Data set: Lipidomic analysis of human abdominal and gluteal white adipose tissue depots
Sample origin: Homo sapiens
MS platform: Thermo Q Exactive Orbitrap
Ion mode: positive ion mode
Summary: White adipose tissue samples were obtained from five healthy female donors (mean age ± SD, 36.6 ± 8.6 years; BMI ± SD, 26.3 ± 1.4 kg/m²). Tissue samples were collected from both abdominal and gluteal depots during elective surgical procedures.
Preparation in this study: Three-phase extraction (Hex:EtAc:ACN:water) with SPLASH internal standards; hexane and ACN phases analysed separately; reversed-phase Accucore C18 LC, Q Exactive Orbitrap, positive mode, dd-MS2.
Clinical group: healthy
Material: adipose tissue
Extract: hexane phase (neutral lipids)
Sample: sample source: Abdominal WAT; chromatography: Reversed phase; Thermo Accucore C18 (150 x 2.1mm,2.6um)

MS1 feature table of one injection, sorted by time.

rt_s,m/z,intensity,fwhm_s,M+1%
11,497.425,2.7e4,24,-
16,782.650,2.4e4,21,-
22,780.635,3.4e4,27,-
22,458.878,2.9e4,21,-
22,257.175,2.9e4,21,-
22,863.755,2.6e4,27,-
22,316.002,2.4e4,27,-
22,344.299,2.4e4,27,-
25,259.133,2.6e4,19,-
27,645.467,4.9e4,29,-
27,373.275,2.9e4,24,-
27,257.100,2.2e4,19,-
30,741.643,3.1e4,27,-
30,289.274,3.0e4,32,-
30,509.816,2.8e4,13,-
30,837.775,2.5e4,19,-
33,646.454,3.3e4,13,-
33,374.064,2.9e4,11,-
33,793.676,2.8e4,19,-
38,667.480,4.6e4,32,-
38,300.254,3.4e4,24,-
43,630.233,8.7e4,11,-
46,520.333,9.2e5,8,-
46,316.212,9.0e5,11,-
46,564.360,5.0e5,8,-
46,362.927,3.4e5,13,-
46,608.386,2.7e5,13,-
46,652.413,1.9e5,16,-
46,272.186,8.8e4,16,-
46,381.262,8.5e4,16,-
49,284.187,2.1e5,8,-
49,492.885,1.7e5,13,-
49,300.896,1.4e5,13,-
51,270.192,1.5e6,11,-
51,402.270,1.4e6,8,-
51,298.186,1.2e6,11,-
51,342.213,1.2e6,11,-
51,386.239,9.9e5,11,-
51,312.202,7.5e5,8,-
51,328.233,5.5e5,11,-
51,273.168,4.9e5,16,-
51,372.223,4.7e5,8,-
51,269.137,2.1e5,11,-
51,287.148,1.1e5,22,-
51,279.181,8.3e4,83,-
54,268.212,9.9e5,11,-
54,252.217,7.8e5,8,-
54,299.111,5.3e5,11,-
54,255.157,5.2e5,13,-
54,309.227,3.8e5,13,-
54,384.296,2.2e5,8,-
54,293.196,1.9e5,13,-
54,257.137,1.2e5,24,-
54,310.223,1.1e5,19,-
54,306.243,1.0e5,16,-
57,291.253,2.6e5,8,-
57,330.191,6.8e4,16,-
57,369.262,5.8e4,19,-
59,260.259,1.1e6,8,-
59,474.307,3.0e5,11,-
59,451.231,2.6e5,21,-
59,299.183,2.0e5,8,-
59,328.212,1.7e5,16,-
59,425.135,1.2e5,19,-
59,253.144,1.1e5,22,-
59,304.177,7.6e4,11,-
59,263.165,6.9e4,21,-
59,251.164,6.6e4,45,-
59,316.249,5.1e4,27,-
59,602.932,4.5e4,21,-
62,304.300,1.0e6,11,28
62,376.306,7.8e5,11,16
62,357.147,7.5e5,11,-
62,319.285,6.9e5,8,-
62,371.163,5.8e5,11,-
62,326.197,5.1e5,11,-
62,343.296,4.0e5,8,-
62,311.186,3.7e5,11,-
62,354.228,3.5e5,11,-
62,371.327,3.3e5,11,-
62,642.471,2.9e5,8,-
62,395.365,2.7e5,19,-
62,380.337,2.6e5,11,-
62,682.364,2.5e5,11,-
62,477.097,2.3e5,8,-
62,356.243,2.3e5,11,-
62,258.279,2.3e5,8,-
62,332.280,2.3e5,11,-
62,271.189,2.3e5,13,-
62,285.133,2.2e5,8,-
62,343.132,2.2e5,8,-
62,288.254,2.0e5,14,-
62,337.201,2.0e5,11,-
62,267.123,2.0e5,13,-
62,294.264,1.9e5,8,-
62,392.265,1.8e5,22,-
62,265.180,1.8e5,13,-
62,336.311,1.8e5,11,-
62,460.294,1.8e5,14,-
62,255.196,1.7e5,11,-
62,385.179,1.6e5,13,-
62,253.216,1.5e5,40,-
62,295.191,1.5e5,16,-
62,491.113,1.4e5,16,-
62,256.264,1.3e5,8,-
62,372.239,1.3e5,19,-
62,270.316,1.2e5,19,-
62,363.311,1.2e5,8,-
62,316.285,1.2e5,11,-
62,356.389,1.1e5,13,-
62,390.322,1.1e5,51,-
62,592.374,1.1e5,11,-
62,337.235,1.0e5,35,-
62,275.258,9.8e4,11,-
62,267.159,9.3e4,32,-
62,358.223,9.2e4,19,-
62,341.269,9.1e4,14,-
62,302.233,9.0e4,16,-
62,358.296,8.7e4,11,-
62,344.243,8.6e4,61,-
62,291.196,7.7e4,163,-
62,295.154,6.8e4,19,-
62,342.300,6.7e4,133,-
62,580.918,6.7e4,27,-
62,271.154,6.6e4,24,-
65,284.332,1.1e6,22,23
65,330.337,4.8e5,16,29
65,429.122,1.0e5,11,-
65,536.892,1.0e5,21,-
65,332.207,6.1e4,16,-
65,297.206,3.8e4,43,-
67,297.170,7.0e4,24,-
70,298.202,6.8e5,11,-
70,310.202,4.5e5,11,-
70,326.233,1.7e5,19,-
70,293.175,1.7e5,13,-
70,269.175,1.0e5,38,-
70,274.202,7.9e4,19,-
70,302.197,5.9e4,53,-
70,307.248,5.8e4,16,-
70,362.254,5.1e4,19,-
70,286.202,4.4e4,16,-
70,254.139,3.7e4,11,-
73,342.228,2.4e5,11,-
73,328.134,2.4e5,11,-
73,370.259,8.8e4,16,-
73,368.823,6.9e4,152,-
73,314.233,6.7e4,24,-
73,268.865,6.5e4,67,-
73,275.201,3.2e4,13,-
78,283.191,4.1e5,11,-
78,290.269,3.7e5,11,-
78,300.217,1.8e5,11,-
78,325.201,1.6e5,29,-
78,284.908,6.7e4,184,-
78,336.852,5.3e4,72,-
78,779.660,4.4e4,19,-
78,270.862,4.1e4,29,-
81,323.222,4.0e5,8,-
81,368.280,1.1e5,11,-
81,299.176,9.1e4,11,-
81,267.918,7.2e4,171,-
81,791.593,3.4e4,11,-
83,325.162,1.5e6,8,-
83,348.239,1.2e6,8,-
83,341.137,5.9e5,8,-
83,356.244,3.3e5,13,-
83,309.206,2.9e5,21,-
83,316.155,2.2e5,11,-
83,384.275,1.1e5,19,-
83,361.199,6.6e4,13,-
83,286.847,3.4e4,24,-
86,408.851,8.0e4,85,-
86,395.790,7.8e4,160,-
86,283.227,6.2e4,211,-
86,319.880,5.0e4,77,-
86,780.635,4.7e4,74,-
86,262.926,4.2e4,61,-
86,279.094,4.2e4,64,-
86,353.842,4.0e4,48,-
86,545.462,3.9e4,43,-
86,348.878,3.0e4,27,-
89,337.237,4.6e5,11,-
89,336.254,4.0e5,11,-
89,281.175,3.8e5,11,-
89,642.471,1.1e5,459,-
89,284.850,1.1e5,91,-
89,340.864,8.4e4,67,-
89,379.856,8.2e4,203,-
89,281.211,6.9e4,93,-
89,792.709,6.4e4,58,-
89,466.364,5.9e4,88,-
89,825.773,5.7e4,155,-
89,888.766,5.3e4,67,-
89,906.776,4.9e4,45,-
89,766.620,4.8e4,53,-
89,369.827,4.7e4,58,-
89,549.380,4.6e4,45,-
89,319.225,4.5e4,51,-
89,404.820,4.4e4,35,-
89,751.629,4.2e4,80,-
89,261.222,4.0e4,21,-
89,766.693,4.0e4,82,-
89,653.556,3.5e4,24,-
89,601.523,3.4e4,32,-
89,284.222,3.3e4,27,-
89,628.500,3.2e4,27,-
91,339.217,3.7e5,11,-
91,337.201,3.6e5,11,-
91,311.869,8.2e4,187,-
91,255.945,6.5e4,80,-
91,528.426,6.5e4,125,-
91,440.318,6.4e4,114,-
91,327.217,6.0e4,61,-
91,492.866,4.6e4,72,-
91,260.158,4.4e4,19,-
91,741.644,4.1e4,19,-
91,863.753,3.4e4,32,-
91,508.369,3.3e4,24,-
91,322.826,3.2e4,24,-
91,392.289,3.2e4,24,-
91,544.423,2.9e4,45,-
94,293.175,1.1e6,11,18
94,312.254,5.7e5,11,22
94,338.233,3.2e5,11,-
94,289.178,2.3e5,8,-
94,265.217,7.9e4,53,-
94,286.949,5.3e4,171,-
94,297.898,4.3e4,45,-
94,476.839,4.3e4,24,-
94,518.406,3.3e4,29,-
97,351.100,1.1e6,8,-
97,329.233,1.1e5,13,-
97,346.332,7.5e4,11,-
97,295.884,6.8e4,230,-
97,346.259,6.4e4,24,-
97,385.813,5.6e4,125,-
97,323.932,5.0e4,64,-
97,624.945,3.9e4,40,-
97,373.276,3.8e4,45,-
99,302.306,1.0e6,11,18
99,282.905,7.3e4,85,-
99,372.275,5.4e4,24,-
99,435.871,4.3e4,74,-
99,275.201,3.2e4,21,-
102,269.248,2.5e5,13,-
102,352.837,3.4e4,27,-
105,270.215,6.3e4,99,-
105,646.454,3.2e4,13,-
107,267.172,1.1e6,11,13
107,418.881,9.6e4,144,-
107,337.274,4.4e4,43,-
107,314.342,4.2e4,13,-
107,271.191,3.1e4,16,-
110,324.217,1.4e6,11,20
110,317.115,7.2e5,11,-
110,532.385,6.2e4,51,-
110,389.112,5.0e4,32,-
110,302.233,4.1e4,45,-
113,444.310,4.7e5,11,-
113,421.233,4.4e5,11,-
113,273.185,1.2e5,13,-
113,255.232,8.9e4,51,-
113,754.619,3.3e4,32,-
115,362.254,3.8e4,48,-
115,396.368,3.0e4,13,-
118,444.332,8.3e4,24,-
118,386.290,7.0e4,11,-
118,732.548,6.2e4,21,-
121,688.522,1.0e5,19,-
121,488.359,7.4e4,40,-
121,308.280,6.4e4,232,-
121,460.364,4.5e4,61,-
121,552.394,4.1e4,90,-
121,426.325,3.1e4,21,-
123,644.495,1.8e5,19,42
123,294.879,1.2e5,358,-
123,356.279,5.4e4,82,-
123,766.532,5.0e4,19,-
123,356.353,4.7e4,51,-
123,370.129,4.2e4,11,-
123,460.270,3.1e4,13,-
126,641.467,4.3e5,641,-
126,600.469,2.8e5,19,33
126,816.569,2.5e5,553,-
126,722.506,9.8e4,21,-
126,400.306,7.1e4,21,-
126,741.643,3.4e4,40,-
129,299.178,2.8e5,11,-
129,678.480,1.9e5,19,37
129,486.868,6.3e4,149,-
129,462.330,4.3e4,37,-
129,601.524,3.8e4,24,-
129,497.425,3.6e4,37,-
129,254.139,3.5e4,32,-
131,556.443,4.5e5,19,27
131,634.454,3.7e5,19,36
131,340.249,1.1e5,8,-
131,267.160,8.6e4,45,-
131,362.290,4.1e4,48,-
131,446.349,3.9e4,29,-
131,484.345,3.7e4,51,-
131,421.291,2.8e4,13,-
134,590.427,8.1e5,16,33
134,512.417,7.3e5,19,25
134,509.389,4.0e5,536,-
134,279.196,7.7e4,27,-
134,325.237,6.2e4,80,-
137,596.438,1.3e6,563,34
137,425.215,7.3e5,11,-
137,403.233,7.2e5,11,-
137,448.291,3.9e5,11,-
137,374.064,4.0e4,69,-
139,468.390,9.6e5,19,28
139,728.517,6.8e5,756,43
139,774.550,5.4e4,163,-
139,866.779,4.7e4,109,-
139,294.868,3.6e4,74,-
142,552.412,1.4e6,713,30
142,424.364,1.2e6,19,23
142,640.464,1.2e6,561,-
142,420.333,7.1e5,536,-
142,685.494,3.9e5,544,27
142,323.222,1.7e5,13,-
142,287.222,1.3e5,11,-
142,369.264,7.9e4,32,-
142,377.310,6.6e4,152,-
142,507.331,6.0e4,13,-
142,549.381,4.9e4,29,-
142,376.325,4.6e4,72,-
142,381.262,4.0e4,21,-
145,380.338,8.7e5,16,26
145,439.315,3.0e5,259,-
145,417.302,2.3e5,515,-
145,441.321,1.9e5,16,-
145,486.379,1.7e5,19,26
145,463.304,9.1e4,13,-
145,505.855,8.4e4,165,-
145,527.869,5.0e4,104,-
145,642.533,4.8e4,130,-
145,310.223,4.5e4,72,-
147,363.311,2.2e5,21,-
147,293.248,7.4e4,16,-
150,508.385,1.3e6,668,-
150,397.295,5.8e5,16,22
150,772.543,4.4e5,636,-
150,336.311,4.0e5,16,19
150,442.353,2.7e5,16,27
150,340.249,2.0e5,13,-
150,419.277,1.6e5,13,-
150,368.280,1.2e5,19,-
150,271.154,7.9e4,19,-
150,510.391,7.2e4,214,-
150,280.235,5.4e4,160,-
150,652.412,5.4e4,69,-
150,329.280,4.9e4,144,-
150,305.269,4.4e4,13,-
150,420.825,4.2e4,85,-
150,305.247,4.1e4,45,-
150,873.776,3.8e4,24,-
150,371.280,3.7e4,19,-
150,368.220,3.6e4,24,-
150,863.754,3.5e4,21,-
152,329.173,3.7e5,8,-
152,307.191,3.2e5,13,-
152,265.180,1.6e5,16,-
152,291.232,4.7e4,29,-
152,586.542,4.3e4,72,-
152,315.273,3.4e4,88,-
152,262.926,3.2e4,13,-
155,388.262,1.3e6,11,-
155,398.327,4.4e5,16,24
155,375.251,3.2e5,16,17
155,330.337,2.5e5,145,23
155,353.269,1.6e5,29,-
155,320.316,5.2e4,11,-
155,328.082,3.8e4,64,-
155,258.207,3.4e4,43,-
158,331.225,1.6e5,19,-
158,326.269,1.1e5,19,-
158,560.417,4.7e4,16,-
158,269.175,4.0e4,43,-
160,311.295,3.1e5,11,-
160,285.243,7.4e4,166,-
160,602.930,5.4e4,130,-
160,430.854,5.2e4,112,-
163,448.416,1.9e5,16,-
163,356.353,1.2e5,16,-
163,706.454,9.7e4,11,-
163,299.222,9.2e4,19,-
163,342.373,7.3e4,192,-
166,376.306,2.7e5,289,-
166,362.866,1.3e5,390,-
166,472.364,1.0e5,24,-
168,251.047,5.9e5,13,13
168,408.231,3.1e5,13,25
168,363.172,9.8e4,13,-
168,426.325,5.6e4,61,-
168,404.338,3.7e4,24,-
168,421.291,3.7e4,35,-
